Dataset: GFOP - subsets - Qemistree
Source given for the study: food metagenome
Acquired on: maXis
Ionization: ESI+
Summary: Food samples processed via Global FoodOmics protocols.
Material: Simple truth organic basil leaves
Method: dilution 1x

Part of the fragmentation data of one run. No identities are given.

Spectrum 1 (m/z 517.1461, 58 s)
|Ion m/z|RelativeIntensity [%]|
|---|---|
|132.0805|2|
|144.0803|3|
|146.0598|16|
|159.0943|5|
|170.0608|2|
|188.0706|100|
|189.0734|10|
|205.0978|21|
|206.1013|5|

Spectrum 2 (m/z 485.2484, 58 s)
|Ion m/z|RelativeIntensity [%]|
|---|---|
|132.0776|3|
|144.0794|4|
|146.0596|19|
|163.0383|5|
|188.0085|2|
|188.0706|100|
|189.0741|12|
|205.0971|27|
|206.1017|3|

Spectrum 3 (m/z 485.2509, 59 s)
|Ion m/z|RelativeIntensity [%]|
|---|---|
|130.0509|3|
|144.0822|4|
|146.0587|10|
|163.0402|4|
|188.0709|100|
|189.0742|9|
|205.0973|17|

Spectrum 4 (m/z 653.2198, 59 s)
|Ion m/z|RelativeIntensity [%]|
|---|---|
|132.0806|3|
|146.0576|7|
|159.0924|3|
|188.0704|100|
|189.0742|14|
|205.0986|34|
|206.1040|4|
|337.1031|11|
|338.1168|3|

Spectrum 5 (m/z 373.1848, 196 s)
|Ion m/z|RelativeIntensity [%]|
|---|---|
|85.0295|5|
|95.0518|6|
|105.0338|8|
|203.0225|4|
|243.0844|10|
|371.1629|13|
|373.1843|100|

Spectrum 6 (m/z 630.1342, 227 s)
|Ion m/z|RelativeIntensity [%]|
|---|---|
|85.0289|9|
|129.0542|7|
|147.0457|7|
|163.0407|7|
|219.0192|8|
|303.0507|100|
|304.0535|12|
|325.0357|12|
|331.1004|62|
|332.1035|8|
|334.0618|18|
|377.0187|11|
|395.0265|19|
|419.0311|7|
|476.0786|12|
|485.0385|7|
|487.0891|7|
|503.0504|12|

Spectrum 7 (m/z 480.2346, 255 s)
|Ion m/z|RelativeIntensity [%]|
|---|---|
|94.0660|6|
|109.0752|8|
|112.0768|12|
|137.0710|45|
|154.0971|30|
|155.0832|22|
|172.1077|31|
|214.1169|7|
|256.1292|5|
|274.1318|7|
|298.1389|16|
|299.1324|6|
|302.0412|18|
|316.1504|100|
|317.0658|71|
|317.1530|15|
|318.0688|12|
|480.2344|88|

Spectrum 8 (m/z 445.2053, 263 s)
|Ion m/z|RelativeIntensity [%]|
|---|---|
|135.0475|2|
|145.0492|2|
|162.0587|3|
|163.1118|2|
|237.0325|2|
|248.0937|3|
|313.1631|2|
|333.0792|31|
|334.0855|5|
|335.0939|3|
|347.1387|7|
|443.2695|2|
|445.2054|100|

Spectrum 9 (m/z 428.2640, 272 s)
|Ion m/z|RelativeIntensity [%]|
|---|---|
|70.0669|13|
|81.0695|21|
|95.0864|13|
|127.0381|9|
|128.0701|7|
|130.0851|38|
|137.1313|15|
|145.0482|6|
|187.0573|4|
|232.1172|6|
|238.1038|6|
|256.1184|9|
|274.1267|22|
|275.1315|5|
|290.1270|5|
|292.1395|100|
|293.1422|14|
|428.2639|13|

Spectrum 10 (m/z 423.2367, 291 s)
|Ion m/z|RelativeIntensity [%]|
|---|---|
|81.0694|27|
|145.1013|20|
|163.0406|14|
|194.0770|18|
|195.1395|14|
|203.0502|16|
|245.0663|17|
|269.1745|25|
|289.0537|88|
|289.1230|14|
|420.2121|14|
|421.2230|61|
|423.2356|100|

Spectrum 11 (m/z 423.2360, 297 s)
|Ion m/z|RelativeIntensity [%]|
|---|---|
|95.0848|2|
|107.0871|2|
|119.0850|2|
|121.0982|2|
|137.1311|3|
|145.0998|2|
|159.0006|2|
|177.0064|3|
|180.9923|1|
|191.0265|2|
|201.0380|3|
|203.0546|6|
|245.0656|2|
|287.0358|8|
|289.0527|13|
|421.2164|4|
|421.2535|3|
|423.2356|100|

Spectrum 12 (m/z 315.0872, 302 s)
|Ion m/z|RelativeIntensity [%]|
|---|---|
|105.0331|7|
|109.1026|3|
|112.0770|4|
|117.0343|5|
|119.0843|3|
|135.0432|26|
|145.0299|12|
|145.0982|3|
|149.0597|24|
|150.0600|3|
|163.0389|100|
|164.0450|7|
|212.1984|13|
|261.0322|3|
|276.0636|4|
|313.1991|3|
